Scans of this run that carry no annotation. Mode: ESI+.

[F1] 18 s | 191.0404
mz: 62.9825, int: 0.06 | mz: 84.0814, int: 0.01 | mz: 132.9873, int: 0.02 | mz: 173.0299, int: 0.24 | mz: 191.0405, int: 1.00

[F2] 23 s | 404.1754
mz: 58.0660, int: 0.33 | mz: 95.0610, int: 0.04 | mz: 127.0328, int: 0.18 | mz: 146.0604, int: 0.03 | mz: 158.0601, int: 0.09 | mz: 164.9302, int: 0.13 | mz: 169.9861, int: 0.12 | mz: 172.0903, int: 0.29 | mz: 175.0866, int: 0.36 | mz: 176.0663, int: 0.04 | mz: 184.0904, int: 0.05 | mz: 185.0983, int: 0.21 | mz: 189.1022, int: 0.06 | mz: 191.1177, int: 0.03 | mz: 192.0490, int: 0.04 | mz: 201.1027, int: 0.06 | mz: 226.0452, int: 0.28 | mz: 251.1054, int: 0.15 | mz: 284.0854, int: 0.48 | mz: 299.0963, int: 0.06 | mz: 300.0799, int: 0.06 | mz: 301.1118, int: 0.26 | mz: 315.1293, int: 0.03 | mz: 317.1067, int: 0.20 | mz: 329.1429, int: 0.03 | mz: 345.1012, int: 0.09 | mz: 360.1856, int: 1.00 | mz: 404.1752, int: 0.21

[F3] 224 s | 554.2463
mz: 62.0319, int: 0.04 | mz: 114.1227, int: 0.04 | mz: 518.2269, int: 0.11 | mz: 536.2375, int: 0.22 | mz: 554.2462, int: 1.00

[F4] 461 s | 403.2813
mz: 51.9252, int: 0.02 | mz: 82.1038, int: 0.03 | mz: 104.8530, int: 0.03 | mz: 111.0269, int: 0.03 | mz: 120.0811, int: 0.31 | mz: 121.0843, int: 0.12 | mz: 166.0863, int: 0.12 | mz: 167.0898, int: 0.09 | mz: 271.3130, int: 0.03 | mz: 306.1330, int: 0.03 | mz: 384.3336, int: 0.03 | mz: 403.2816, int: 1.00

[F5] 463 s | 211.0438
mz: 119.9573, int: 0.12 | mz: 137.9680, int: 0.04 | mz: 141.0701, int: 0.04 | mz: 151.0119, int: 0.13 | mz: 151.0697, int: 0.03 | mz: 152.0067, int: 1.00 | mz: 169.0808, int: 0.05 | mz: 169.1020, int: 0.14 | mz: 183.1170, int: 0.03 | mz: 194.0176, int: 0.05

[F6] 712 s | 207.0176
mz: 115.9643, int: 1.00 | mz: 116.9721, int: 0.07 | mz: 133.9747, int: 0.46 | mz: 156.9906, int: 0.06 | mz: 165.9909, int: 0.07 | mz: 184.0015, int: 0.11

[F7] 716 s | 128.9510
mz: 59.0612, int: 0.02 | mz: 59.9310, int: 0.66 | mz: 61.9286, int: 0.05 | mz: 76.0021, int: 0.03 | mz: 77.0018, int: 0.05 | mz: 77.9413, int: 0.02 | mz: 85.0074, int: 1.00 | mz: 86.0070, int: 0.69 | mz: 87.0558, int: 0.05 | mz: 87.9565, int: 0.02 | mz: 94.0126, int: 0.12 | mz: 95.0120, int: 0.10 | mz: 97.0163, int: 0.04 | mz: 100.9573, int: 0.05 | mz: 111.9688, int: 0.21 | mz: 118.9676, int: 0.67 | mz: 120.9652, int: 0.15 | mz: 122.0197, int: 0.06

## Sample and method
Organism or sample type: Mus musculus
Instrument: Q Exactive
Study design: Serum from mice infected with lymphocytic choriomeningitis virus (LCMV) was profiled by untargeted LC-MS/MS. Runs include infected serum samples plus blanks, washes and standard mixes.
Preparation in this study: Serum extracted with 80% methanol, injected in 50% methanol with 1 uM sulfadimethoxine; C18 reversed-phase UHPLC on Thermo Q Exactive, positive mode MS/MS.
Sample: extract: 80% methanol; treatment: LCMV infection (lymphocytic choriomeningitis virus); method: C18 RP UHPLC, Q Exactive, positive mode; material: blood serum
Data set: Lab Serum Samples 11122019
Accession: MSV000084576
